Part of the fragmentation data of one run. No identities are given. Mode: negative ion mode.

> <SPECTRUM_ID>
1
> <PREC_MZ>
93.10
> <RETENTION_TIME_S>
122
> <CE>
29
# Peak m/z|RelativeIntensity
92.82|100
72.97|1
60.91|1

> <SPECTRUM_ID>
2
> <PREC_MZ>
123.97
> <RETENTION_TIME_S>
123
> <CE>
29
# Peak m/z|RelativeIntensity
61.81|100
79.59|76
123.83|13
104.79|7

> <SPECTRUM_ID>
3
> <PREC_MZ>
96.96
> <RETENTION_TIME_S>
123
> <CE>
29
# Peak m/z|RelativeIntensity
96.69|100
52.67|4

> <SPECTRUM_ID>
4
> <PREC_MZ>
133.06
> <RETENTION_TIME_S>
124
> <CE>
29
# Peak m/z|RelativeIntensity
132.89|100
114.85|7

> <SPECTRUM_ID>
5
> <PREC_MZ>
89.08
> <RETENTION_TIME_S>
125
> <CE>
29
# Peak m/z|RelativeIntensity
88.74|100
74.81|1

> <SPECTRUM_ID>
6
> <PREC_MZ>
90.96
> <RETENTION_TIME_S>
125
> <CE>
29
# Peak m/z|RelativeIntensity
90.71|100
75.90|1

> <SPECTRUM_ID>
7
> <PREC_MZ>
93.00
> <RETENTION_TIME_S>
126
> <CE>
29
# Peak m/z|RelativeIntensity
92.84|100
62.02|1

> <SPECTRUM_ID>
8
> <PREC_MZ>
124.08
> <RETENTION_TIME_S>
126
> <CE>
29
# Peak m/z|RelativeIntensity
61.78|100
79.63|75
123.73|16
104.80|8

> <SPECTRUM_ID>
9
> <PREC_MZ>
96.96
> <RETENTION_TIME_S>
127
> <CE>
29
# Peak m/z|RelativeIntensity
96.73|100
52.71|3

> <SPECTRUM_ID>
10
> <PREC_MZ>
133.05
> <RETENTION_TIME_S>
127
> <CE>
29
# Peak m/z|RelativeIntensity
132.93|100
114.83|6
88.89|1

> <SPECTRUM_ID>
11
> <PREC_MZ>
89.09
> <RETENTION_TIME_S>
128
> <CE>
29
# Peak m/z|RelativeIntensity
88.77|100
87.87|15

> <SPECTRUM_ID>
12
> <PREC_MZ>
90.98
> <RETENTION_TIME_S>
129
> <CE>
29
# Peak m/z|RelativeIntensity
90.67|100
89.93|14

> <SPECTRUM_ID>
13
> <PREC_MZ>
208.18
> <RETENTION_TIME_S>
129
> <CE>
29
# Peak m/z|RelativeIntensity
163.94|100
119.97|19
120.93|10
165.00|8
145.92|7
190.03|7
118.99|4
144.94|3

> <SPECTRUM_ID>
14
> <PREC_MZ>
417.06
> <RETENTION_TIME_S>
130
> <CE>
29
# Peak m/z|RelativeIntensity
207.92|100

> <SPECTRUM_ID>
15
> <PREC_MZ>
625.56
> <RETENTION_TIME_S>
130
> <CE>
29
# Peak m/z|RelativeIntensity
415.28|100
414.19|32
416.41|25
208.01|11
581.18|5
580.25|5
413.32|4
305.97|4
607.38|4
625.60|3

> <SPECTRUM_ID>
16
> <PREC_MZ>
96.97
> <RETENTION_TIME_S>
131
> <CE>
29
# Peak m/z|RelativeIntensity
96.64|100
52.79|3

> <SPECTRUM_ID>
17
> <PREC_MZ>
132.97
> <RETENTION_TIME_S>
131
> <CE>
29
# Peak m/z|RelativeIntensity
132.82|100
114.83|8

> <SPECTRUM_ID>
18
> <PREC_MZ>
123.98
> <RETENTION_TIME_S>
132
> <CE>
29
# Peak m/z|RelativeIntensity
61.75|100
79.53|93
123.95|26
104.91|10
103.68|5
105.74|3

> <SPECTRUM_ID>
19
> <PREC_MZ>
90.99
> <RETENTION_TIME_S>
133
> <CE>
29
# Peak m/z|RelativeIntensity
90.67|100
72.96|1
74.91|1

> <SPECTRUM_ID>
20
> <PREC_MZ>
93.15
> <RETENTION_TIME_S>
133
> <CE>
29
# Peak m/z|RelativeIntensity
92.80|100
72.89|1
74.92|1
90.94|1

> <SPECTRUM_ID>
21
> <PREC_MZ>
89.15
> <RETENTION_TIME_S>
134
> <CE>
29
# Peak m/z|RelativeIntensity
88.70|100
87.73|11

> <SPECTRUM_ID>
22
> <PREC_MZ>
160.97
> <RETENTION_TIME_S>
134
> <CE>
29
# Peak m/z|RelativeIntensity
116.63|100
130.78|39
112.86|25
132.63|25
100.87|24
161.06|20
142.96|14
96.79|14
88.77|13
72.83|9

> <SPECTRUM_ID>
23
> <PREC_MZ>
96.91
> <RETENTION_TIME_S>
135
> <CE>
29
# Peak m/z|RelativeIntensity
96.67|100
52.66|4

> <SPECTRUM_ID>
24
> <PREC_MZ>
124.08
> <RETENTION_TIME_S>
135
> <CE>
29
# Peak m/z|RelativeIntensity
61.81|100
79.78|64
79.18|20
123.92|18
104.86|9
91.75|3

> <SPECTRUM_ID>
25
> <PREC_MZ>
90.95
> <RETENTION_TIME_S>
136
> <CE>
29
# Peak m/z|RelativeIntensity
90.82|100
74.94|1

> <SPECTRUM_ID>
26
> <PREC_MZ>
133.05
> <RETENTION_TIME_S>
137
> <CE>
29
# Peak m/z|RelativeIntensity
132.94|100
114.78|7

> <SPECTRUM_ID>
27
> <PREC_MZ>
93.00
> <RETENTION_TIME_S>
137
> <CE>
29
# Peak m/z|RelativeIntensity
92.75|100
73.89|1
72.94|1

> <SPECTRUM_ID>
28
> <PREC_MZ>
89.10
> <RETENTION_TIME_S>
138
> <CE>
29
# Peak m/z|RelativeIntensity
88.73|100
87.71|13

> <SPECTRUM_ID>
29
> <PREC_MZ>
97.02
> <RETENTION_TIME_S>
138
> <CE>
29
# Peak m/z|RelativeIntensity
96.65|100
52.79|3

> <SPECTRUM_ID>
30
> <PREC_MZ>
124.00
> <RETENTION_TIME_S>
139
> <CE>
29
# Peak m/z|RelativeIntensity
61.74|100
79.66|64
123.90|20
104.97|11
79.04|10
103.91|4
105.85|3

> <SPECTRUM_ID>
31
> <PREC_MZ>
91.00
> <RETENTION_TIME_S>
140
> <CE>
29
# Peak m/z|RelativeIntensity
90.74|100
89.95|12

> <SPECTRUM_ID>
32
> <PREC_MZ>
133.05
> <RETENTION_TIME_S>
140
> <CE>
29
# Peak m/z|RelativeIntensity
132.98|100
114.83|7

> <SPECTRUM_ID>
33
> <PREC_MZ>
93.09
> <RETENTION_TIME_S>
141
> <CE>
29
# Peak m/z|RelativeIntensity
73.88|100
71.93|9

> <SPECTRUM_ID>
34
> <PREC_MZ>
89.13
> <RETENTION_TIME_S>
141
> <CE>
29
# Peak m/z|RelativeIntensity
88.65|100

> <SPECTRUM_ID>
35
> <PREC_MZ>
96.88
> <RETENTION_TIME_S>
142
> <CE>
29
# Peak m/z|RelativeIntensity
96.72|100
52.78|2

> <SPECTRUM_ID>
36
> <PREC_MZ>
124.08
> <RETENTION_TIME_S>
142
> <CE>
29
# Peak m/z|RelativeIntensity
61.64|100
79.76|63
123.89|20
79.09|19
104.92|10
103.96|3

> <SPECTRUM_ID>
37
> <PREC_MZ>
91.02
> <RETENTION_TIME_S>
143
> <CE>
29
# Peak m/z|RelativeIntensity
90.63|100
89.13|1

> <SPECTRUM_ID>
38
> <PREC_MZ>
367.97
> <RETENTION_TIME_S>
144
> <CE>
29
# Peak m/z|RelativeIntensity
350.11|100
178.88|10

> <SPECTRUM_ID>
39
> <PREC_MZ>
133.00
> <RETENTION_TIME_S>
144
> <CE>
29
# Peak m/z|RelativeIntensity
132.93|100
114.81|7

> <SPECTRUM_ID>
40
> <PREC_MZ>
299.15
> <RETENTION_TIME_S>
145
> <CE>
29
# Peak m/z|RelativeIntensity
178.82|100
118.85|70
142.92|57
112.86|47
160.95|39
88.84|26
130.85|24
100.86|21
148.80|10
124.85|6

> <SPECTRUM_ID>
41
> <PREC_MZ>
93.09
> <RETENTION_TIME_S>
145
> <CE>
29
# Peak m/z|RelativeIntensity
92.72|100
91.83|3

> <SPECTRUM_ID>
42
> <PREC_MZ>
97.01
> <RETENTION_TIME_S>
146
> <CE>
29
# Peak m/z|RelativeIntensity
96.67|100
52.77|3
95.12|1

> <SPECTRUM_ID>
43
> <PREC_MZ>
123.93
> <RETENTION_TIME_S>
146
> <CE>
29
# Peak m/z|RelativeIntensity
61.78|100
79.66|88
123.89|20
104.93|11
59.68|3

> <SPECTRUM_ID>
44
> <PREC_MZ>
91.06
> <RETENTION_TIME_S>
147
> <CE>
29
# Peak m/z|RelativeIntensity
90.91|100
89.14|1

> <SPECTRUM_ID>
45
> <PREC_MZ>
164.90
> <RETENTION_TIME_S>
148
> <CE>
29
# Peak m/z|RelativeIntensity
78.73|100
146.91|93
136.81|77
164.85|63
148.91|59
101.87|51
121.02|44
135.69|37
132.83|28
74.79|27

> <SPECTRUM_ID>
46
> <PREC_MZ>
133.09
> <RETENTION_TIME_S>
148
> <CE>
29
# Peak m/z|RelativeIntensity
132.88|100
114.72|8
88.86|1

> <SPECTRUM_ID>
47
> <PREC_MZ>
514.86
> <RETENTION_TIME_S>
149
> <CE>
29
# Peak m/z|RelativeIntensity
471.03|100
309.07|5

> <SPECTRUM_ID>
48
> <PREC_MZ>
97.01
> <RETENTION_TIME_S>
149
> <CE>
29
# Peak m/z|RelativeIntensity
96.75|100
52.79|3

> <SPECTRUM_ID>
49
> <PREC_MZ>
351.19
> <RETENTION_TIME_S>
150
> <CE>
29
# Peak m/z|RelativeIntensity
249.05|100
333.11|23
112.87|11
250.16|9
231.09|7
174.90|4

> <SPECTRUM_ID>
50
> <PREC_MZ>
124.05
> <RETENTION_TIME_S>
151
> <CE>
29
# Peak m/z|RelativeIntensity
61.79|100
79.85|54
79.09|21
123.79|21
104.80|12
91.86|5
103.83|4

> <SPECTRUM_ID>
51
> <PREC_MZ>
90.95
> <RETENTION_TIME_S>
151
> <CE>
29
# Peak m/z|RelativeIntensity
90.77|100
71.93|1

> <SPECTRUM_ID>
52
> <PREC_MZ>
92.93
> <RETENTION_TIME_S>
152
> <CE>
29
# Peak m/z|RelativeIntensity
92.66|100
72.91|1

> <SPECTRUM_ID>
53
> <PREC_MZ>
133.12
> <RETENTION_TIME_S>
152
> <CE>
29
# Peak m/z|RelativeIntensity
132.78|100
114.80|9
88.76|1
104.86|1
87.91|1

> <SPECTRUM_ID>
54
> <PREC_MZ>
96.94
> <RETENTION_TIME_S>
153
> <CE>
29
# Peak m/z|RelativeIntensity
96.63|100
52.69|3

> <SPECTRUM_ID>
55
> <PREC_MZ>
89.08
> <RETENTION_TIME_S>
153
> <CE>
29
# Peak m/z|RelativeIntensity
88.84|100
87.97|18

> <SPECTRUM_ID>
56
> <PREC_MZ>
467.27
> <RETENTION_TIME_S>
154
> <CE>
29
# Peak m/z|RelativeIntensity
409.16|100
240.95|72
410.20|17
242.00|5
257.07|4

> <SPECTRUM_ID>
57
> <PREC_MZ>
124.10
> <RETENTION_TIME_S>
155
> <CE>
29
# Peak m/z|RelativeIntensity
61.70|100
79.60|77
123.93|57
104.82|10
103.81|4
93.00|3

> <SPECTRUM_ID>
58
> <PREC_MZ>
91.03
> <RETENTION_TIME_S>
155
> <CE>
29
# Peak m/z|RelativeIntensity
90.67|100
89.89|12

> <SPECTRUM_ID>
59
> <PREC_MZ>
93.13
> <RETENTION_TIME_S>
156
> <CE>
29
# Peak m/z|RelativeIntensity
92.68|100
91.73|3

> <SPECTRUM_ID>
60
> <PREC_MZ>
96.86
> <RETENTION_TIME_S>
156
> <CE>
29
# Peak m/z|RelativeIntensity
96.80|100
52.70|4

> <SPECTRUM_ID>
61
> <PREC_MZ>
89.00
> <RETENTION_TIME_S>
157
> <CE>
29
# Peak m/z|RelativeIntensity
88.74|100
87.90|18

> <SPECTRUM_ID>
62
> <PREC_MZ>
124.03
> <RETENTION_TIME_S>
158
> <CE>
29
# Peak m/z|RelativeIntensity
61.65|100
79.66|70
123.86|24
104.93|10
78.29|4
105.84|4
103.90|3

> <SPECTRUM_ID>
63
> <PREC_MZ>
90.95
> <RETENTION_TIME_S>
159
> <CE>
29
# Peak m/z|RelativeIntensity
90.85|100
71.07|1

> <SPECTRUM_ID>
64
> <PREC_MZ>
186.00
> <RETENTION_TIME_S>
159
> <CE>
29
# Peak m/z|RelativeIntensity
166.92|100
123.84|75
167.95|65
166.10|47
146.95|47
124.95|46
147.92|44
141.01|43
91.84|38
92.91|29

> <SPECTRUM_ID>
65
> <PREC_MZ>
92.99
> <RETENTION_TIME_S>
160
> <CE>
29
# Peak m/z|RelativeIntensity
92.75|100
72.93|1

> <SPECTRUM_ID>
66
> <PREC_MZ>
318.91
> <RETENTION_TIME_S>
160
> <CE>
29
# Peak m/z|RelativeIntensity
137.89|100
183.90|81
181.92|35
182.86|8
275.09|8
257.13|7
301.09|6

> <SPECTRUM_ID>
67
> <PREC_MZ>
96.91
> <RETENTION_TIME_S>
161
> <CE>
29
# Peak m/z|RelativeIntensity
96.56|100
52.75|3

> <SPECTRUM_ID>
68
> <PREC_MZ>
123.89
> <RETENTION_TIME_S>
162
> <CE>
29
# Peak m/z|RelativeIntensity
61.72|100
79.79|61
123.87|30
78.97|23
104.77|12
103.94|3

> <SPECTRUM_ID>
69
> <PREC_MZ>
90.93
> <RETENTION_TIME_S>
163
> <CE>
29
# Peak m/z|RelativeIntensity
90.80|100
89.62|10

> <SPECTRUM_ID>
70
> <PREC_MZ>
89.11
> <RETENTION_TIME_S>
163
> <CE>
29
# Peak m/z|RelativeIntensity
88.75|100
88.01|16

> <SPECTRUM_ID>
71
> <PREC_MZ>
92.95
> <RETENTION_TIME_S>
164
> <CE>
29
# Peak m/z|RelativeIntensity
92.72|100
72.91|1
61.95|1

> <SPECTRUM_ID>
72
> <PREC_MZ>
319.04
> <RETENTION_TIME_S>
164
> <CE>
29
# Peak m/z|RelativeIntensity
137.81|100
183.86|84
181.99|39
275.01|9
301.12|7
257.14|6
122.93|3

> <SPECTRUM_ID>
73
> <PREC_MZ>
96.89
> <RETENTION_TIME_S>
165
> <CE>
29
# Peak m/z|RelativeIntensity
96.70|100
52.64|3

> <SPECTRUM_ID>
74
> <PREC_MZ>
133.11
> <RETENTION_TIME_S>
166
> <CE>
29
# Peak m/z|RelativeIntensity
132.85|100
114.82|8
88.91|1
100.94|1

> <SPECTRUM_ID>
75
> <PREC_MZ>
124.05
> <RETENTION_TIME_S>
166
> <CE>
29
# Peak m/z|RelativeIntensity
61.88|100
79.62|83
123.88|24
104.77|10
61.27|8
103.86|4
78.55|4
91.83|3

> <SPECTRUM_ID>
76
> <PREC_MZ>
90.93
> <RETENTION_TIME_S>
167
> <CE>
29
# Peak m/z|RelativeIntensity
90.74|100
60.90|1

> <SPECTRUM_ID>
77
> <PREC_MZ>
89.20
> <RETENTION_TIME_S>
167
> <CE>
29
# Peak m/z|RelativeIntensity
88.85|100
58.90|1

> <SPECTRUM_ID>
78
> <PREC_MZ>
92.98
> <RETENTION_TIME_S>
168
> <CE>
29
# Peak m/z|RelativeIntensity
92.73|100
91.76|5

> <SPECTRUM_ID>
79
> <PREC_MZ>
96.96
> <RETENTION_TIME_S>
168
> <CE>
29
# Peak m/z|RelativeIntensity
96.64|100
52.77|3

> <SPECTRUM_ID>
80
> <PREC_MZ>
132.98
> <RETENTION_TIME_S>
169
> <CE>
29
# Peak m/z|RelativeIntensity
132.92|100
115.01|8
114.37|2
88.83|2

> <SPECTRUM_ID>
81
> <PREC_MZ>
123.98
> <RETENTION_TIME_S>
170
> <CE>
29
# Peak m/z|RelativeIntensity
61.75|100
79.68|74
123.87|19
104.81|8

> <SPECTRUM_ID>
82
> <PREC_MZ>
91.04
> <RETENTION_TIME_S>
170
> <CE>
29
# Peak m/z|RelativeIntensity
90.77|100
71.89|1

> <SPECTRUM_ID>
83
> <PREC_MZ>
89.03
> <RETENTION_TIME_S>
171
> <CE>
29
# Peak m/z|RelativeIntensity
88.77|100
87.77|16

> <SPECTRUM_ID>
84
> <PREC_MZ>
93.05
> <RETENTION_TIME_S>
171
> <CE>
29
# Peak m/z|RelativeIntensity
92.89|100
72.91|1

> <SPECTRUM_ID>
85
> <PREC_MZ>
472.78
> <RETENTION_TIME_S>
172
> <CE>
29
# Peak m/z|RelativeIntensity
429.21|100
453.25|44
451.04|42
455.33|39
472.87|39
441.97|35
311.29|27
437.29|25
343.55|23
434.36|20

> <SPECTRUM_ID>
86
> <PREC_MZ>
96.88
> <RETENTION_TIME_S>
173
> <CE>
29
# Peak m/z|RelativeIntensity
96.71|100
52.74|2

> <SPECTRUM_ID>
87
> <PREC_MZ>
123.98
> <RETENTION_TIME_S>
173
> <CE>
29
# Peak m/z|RelativeIntensity
61.78|100
79.67|53
123.98|27
104.84|14
79.02|11
103.77|5
91.85|4

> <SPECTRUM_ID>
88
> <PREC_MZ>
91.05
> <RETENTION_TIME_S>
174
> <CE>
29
# Peak m/z|RelativeIntensity
90.62|100
89.70|7

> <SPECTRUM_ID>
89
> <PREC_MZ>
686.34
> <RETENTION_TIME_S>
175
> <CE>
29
# Peak m/z|RelativeIntensity
654.34|100
655.33|30
610.32|6

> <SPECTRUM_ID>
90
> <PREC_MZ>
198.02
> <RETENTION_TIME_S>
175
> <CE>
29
# Peak m/z|RelativeIntensity
180.80|100
197.96|3

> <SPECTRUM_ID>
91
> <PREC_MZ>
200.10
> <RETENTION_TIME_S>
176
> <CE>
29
# Peak m/z|RelativeIntensity
182.96|100
181.93|30
183.92|4
199.96|3

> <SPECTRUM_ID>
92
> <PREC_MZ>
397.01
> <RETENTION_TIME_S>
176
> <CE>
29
# Peak m/z|RelativeIntensity
197.96|100

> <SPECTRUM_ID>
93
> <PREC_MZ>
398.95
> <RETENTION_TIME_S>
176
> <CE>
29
# Peak m/z|RelativeIntensity
197.86|100
199.94|57
198.94|45

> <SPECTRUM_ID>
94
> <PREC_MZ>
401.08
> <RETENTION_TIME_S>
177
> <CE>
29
# Peak m/z|RelativeIntensity
199.88|100
198.90|32
200.99|32
197.95|29
269.12|9

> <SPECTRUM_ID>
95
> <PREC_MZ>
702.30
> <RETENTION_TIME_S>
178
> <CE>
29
# Peak m/z|RelativeIntensity
670.20|100
626.32|66
519.19|37
684.32|35
671.22|31
487.16|29
627.29|17
520.24|12
685.31|12
658.28|9

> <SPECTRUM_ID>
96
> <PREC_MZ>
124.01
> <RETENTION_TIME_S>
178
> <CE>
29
# Peak m/z|RelativeIntensity
61.80|100
79.59|75
123.80|28
104.82|11
103.76|5
91.76|4
90.76|3
92.82|3

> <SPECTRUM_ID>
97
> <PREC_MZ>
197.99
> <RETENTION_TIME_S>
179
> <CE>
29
# Peak m/z|RelativeIntensity
180.79|100
181.90|7

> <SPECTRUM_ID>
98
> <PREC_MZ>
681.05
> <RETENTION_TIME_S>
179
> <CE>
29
# Peak m/z|RelativeIntensity
519.01|100
357.09|8

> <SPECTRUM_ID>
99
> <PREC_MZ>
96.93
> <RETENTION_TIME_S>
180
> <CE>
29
# Peak m/z|RelativeIntensity
96.64|100
52.62|4

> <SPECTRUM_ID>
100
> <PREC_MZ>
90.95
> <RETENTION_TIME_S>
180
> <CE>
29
# Peak m/z|RelativeIntensity
90.65|100
70.92|1

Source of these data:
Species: Nicotiana tabacum
Preparation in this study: Lyophilized leaf (6 mg) extracted in methanol with recovery standards on a MicroLab STAR system; split for LC and GC. LC-MS on Thermo LTQ in positive and negative ion modes.
Strain: White Burley
Material: leaf
Method: LC-MS negative ion mode, Thermo LTQ
Study: M-CMV infected Nicotiana tabacum
